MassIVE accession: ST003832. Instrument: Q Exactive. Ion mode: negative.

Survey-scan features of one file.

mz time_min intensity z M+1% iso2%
318.993 11.94 6.9e4 - - -
145.051 11.94 6.4e4 - - -
314.007 11.94 5.6e4 - - -
340.984 11.94 5.6e4 - - -
137.025 11.94 5.2e4 - - -
393.049 11.96 1.3e5 1 15 -
338.967 11.96 2.1e5 - - -
588.077 11.96 1.4e5 1 20 -
247.008 11.96 1.1e5 - - -
88.966 11.96 1.1e5 - - -
426.023 11.96 8.2e4 - - -
462.083 11.96 7.3e4 - - -
89.010 11.96 7.0e4 - - -
322.972 11.96 6.9e4 - - -
146.025 11.96 4.8e4 - - -
125.036 11.96 4.3e4 - - -
617.957 11.96 3.9e4 - - -
308.073 11.98 2.4e5 2 29 -
87.009 11.99 4.1e5 - - -
312.009 11.99 2.7e5 - - -
233.012 11.99 1.6e5 - - -
349.042 11.99 1.5e5 - - -
426.070 11.99 1.3e5 - - -
135.036 11.99 1.1e5 - - -
306.016 11.99 1.0e5 - - -
306.068 11.99 9.5e4 - - -
221.939 11.99 8.8e4 - - -
380.053 11.99 7.8e4 - - -
408.061 11.99 7.4e4 - - -
306.571 11.99 7.1e4 - - -
175.017 11.99 5.8e4 - - -
318.981 11.99 5.2e4 1 27 -
232.015 11.99 4.8e4 - - -
141.020 11.99 4.6e4 - - -
409.100 11.99 4.4e4 - - -
142.015 11.99 3.9e4 - - -
298.918 12.01 4.6e5 - - -
307.012 12.01 4.2e5 1 9 -
304.000 12.01 1.3e5 - - -
667.068 12.01 1.3e5 1 34 -
148.955 12.01 4.3e5 - - -
128.968 12.01 1.1e5 - - -
80.965 12.01 1.1e5 - - -
269.015 12.01 9.3e4 - - -
278.016 12.01 7.8e4 - - -
186.965 12.01 7.0e4 - - -
135.045 12.01 6.8e4 - - -
639.139 12.01 6.4e4 - - -
102.020 12.01 5.9e4 - - -
138.988 12.01 5.5e4 - - -
235.027 12.01 4.5e4 - - -
204.016 12.01 4.1e4 - - -
154.088 12.01 4.0e4 - - -
321.009 12.03 5.8e4 - - -
633.132 12.04 3.2e5 1 26 -
110.970 12.04 1.7e5 - - -
201.052 12.04 1.6e5 - - -
290.948 12.04 9.2e4 1 6 17
132.995 12.04 7.9e4 - - -
669.063 12.04 7.2e4 - - -
152.036 12.04 5.2e4 - - -
312.944 12.04 4.8e4 - - -
340.974 12.04 4.6e4 - - -
143.035 12.04 4.6e4 - - -
204.980 12.04 4.5e4 - - -
323.007 12.04 4.1e4 - - -
175.087 12.04 3.8e4 - - -
270.940 12.06 2.6e5 - - -
273.007 12.06 2.0e5 1 10 -
366.928 12.06 1.2e5 - - -
376.895 12.06 4.9e4 - - -
272.010 12.06 4.7e4 - - -
291.017 12.06 4.5e4 - - -
296.027 12.06 4.3e4 - - -
381.049 12.06 2.5e5 1 13 -
200.966 12.06 1.9e5 - - -
281.016 12.06 1.7e5 - - -
359.074 12.06 1.1e5 1 13 -
89.011 12.06 9.3e4 - - -
258.062 12.06 9.0e4 - - -
269.943 12.06 7.4e4 - - -
275.018 12.06 5.2e4 - - -
302.053 12.06 4.5e4 - - -
289.001 12.06 4.4e4 - - -
211.972 12.06 4.3e4 - - -
263.005 12.06 4.2e4 - - -
187.098 12.06 3.7e4 - - -
289.950 12.08 8.4e4 - - -
209.977 12.09 2.0e5 - - -
287.954 12.09 1.9e5 - - -
88.966 12.09 9.8e4 - - -
78.959 12.09 6.8e4 - - -
348.918 12.09 6.2e4 - - -
558.041 12.09 4.1e4 2 57 -
390.983 12.11 2.7e5 - - -
88.991 12.11 8.6e4 - - -
304.069 12.11 6.2e4 - - -
235.010 12.11 4.6e4 - - -
594.928 12.13 1.9e5 1 35 20
616.911 12.13 7.0e4 1 35 -
